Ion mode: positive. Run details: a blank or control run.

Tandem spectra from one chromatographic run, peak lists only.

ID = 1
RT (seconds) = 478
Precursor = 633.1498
> m/z 633.1528 intensidad 100
> m/z 299.0563 intensidad 11
> m/z 371.0971 intensidad 9
> m/z 373.0830 intensidad 8
> m/z 225.0446 intensidad 6
> m/z 357.0719 intensidad 6
> m/z 447.1266 intensidad 5
> m/z 374.1093 intensidad 5
> m/z 108.0957 intensidad 5
> m/z 355.0646 intensidad 5
> m/z 374.9963 intensidad 4
> m/z 123.0857 intensidad 4
> m/z 227.0378 intensidad 4
> m/z 300.0640 intensidad 3
END

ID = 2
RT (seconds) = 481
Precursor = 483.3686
> m/z 483.3663 intensidad 100
> m/z 165.1333 intensidad 12
> m/z 269.1348 intensidad 10
> m/z 304.8532 intensidad 8
> m/z 480.3224 intensidad 7
> m/z 481.2067 intensidad 7
> m/z 423.2754 intensidad 6
> m/z 196.0661 intensidad 6
> m/z 463.8723 intensidad 6
> m/z 310.1917 intensidad 6
END

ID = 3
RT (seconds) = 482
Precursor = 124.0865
> m/z 124.0863 intensidad 100
> m/z 123.0905 intensidad 14
> m/z 124.0429 intensidad 5
> m/z 123.0721 intensidad 2
END

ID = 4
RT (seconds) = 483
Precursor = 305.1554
> m/z 305.1565 intensidad 100
> m/z 218.8720 intensidad 7
> m/z 79.0536 intensidad 7
> m/z 280.9572 intensidad 7
> m/z 285.1894 intensidad 6
END

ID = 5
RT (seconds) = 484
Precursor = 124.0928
> m/z 115.9609 intensidad 100
> m/z 116.9722 intensidad 78
END

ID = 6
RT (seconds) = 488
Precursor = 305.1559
> m/z 305.1548 intensidad 100
> m/z 83.0879 intensidad 10
> m/z 115.0801 intensidad 10
> m/z 113.0605 intensidad 6
> m/z 145.0632 intensidad 6
> m/z 165.9109 intensidad 5
> m/z 171.0115 intensidad 4
END

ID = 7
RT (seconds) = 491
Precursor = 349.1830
> m/z 349.1797 intensidad 100
> m/z 347.2824 intensidad 6
> m/z 346.1645 intensidad 5
> m/z 315.1938 intensidad 5
END

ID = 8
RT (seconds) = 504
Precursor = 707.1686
> m/z 707.1699 intensidad 100
> m/z 166.1328 intensidad 7
> m/z 704.5104 intensidad 5
> m/z 297.0800 intensidad 5
> m/z 358.0346 intensidad 5
> m/z 356.0718 intensidad 4
> m/z 373.0935 intensidad 4
> m/z 360.0491 intensidad 4
> m/z 699.4507 intensidad 4
> m/z 346.0049 intensidad 4
> m/z 532.7208 intensidad 4
> m/z 203.0529 intensidad 3
> m/z 223.0670 intensidad 3
> m/z 167.0472 intensidad 3
END

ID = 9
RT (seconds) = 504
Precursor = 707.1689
> m/z 707.1693 intensidad 100
> m/z 223.0633 intensidad 7
> m/z 357.0644 intensidad 7
> m/z 281.0522 intensidad 6
> m/z 360.0380 intensidad 4
> m/z 373.0981 intensidad 4
> m/z 225.0408 intensidad 4
> m/z 429.0897 intensidad 4
> m/z 355.0673 intensidad 3
> m/z 409.2516 intensidad 3
> m/z 445.1226 intensidad 3
> m/z 299.0624 intensidad 3
> m/z 214.1359 intensidad 2
> m/z 227.0567 intensidad 2
END

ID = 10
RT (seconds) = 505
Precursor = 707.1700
> m/z 707.1688 intensidad 100
> m/z 373.0994 intensidad 13
> m/z 286.0125 intensidad 12
> m/z 225.0410 intensidad 8
> m/z 299.0648 intensidad 7
> m/z 301.0623 intensidad 5
> m/z 446.1202 intensidad 5
> m/z 429.0887 intensidad 5
> m/z 108.0918 intensidad 5
> m/z 334.0339 intensidad 4
> m/z 447.1187 intensidad 4
> m/z 705.2064 intensidad 4
> m/z 356.0666 intensidad 4
> m/z 506.6970 intensidad 4
END

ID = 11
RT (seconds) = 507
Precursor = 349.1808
> m/z 347.1861 intensidad 100
> m/z 127.1503 intensidad 97
> m/z 347.2191 intensidad 94
> m/z 212.0973 intensidad 63
> m/z 281.8983 intensidad 60
> m/z 151.0955 intensidad 57
> m/z 282.8878 intensidad 46
END

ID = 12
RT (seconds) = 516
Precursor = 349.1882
> m/z 349.1833 intensidad 100
> m/z 347.1072 intensidad 9
> m/z 179.0252 intensidad 8
> m/z 347.1867 intensidad 7
> m/z 189.1178 intensidad 6
> m/z 127.0779 intensidad 6
> m/z 329.1073 intensidad 5
> m/z 213.0585 intensidad 4
END
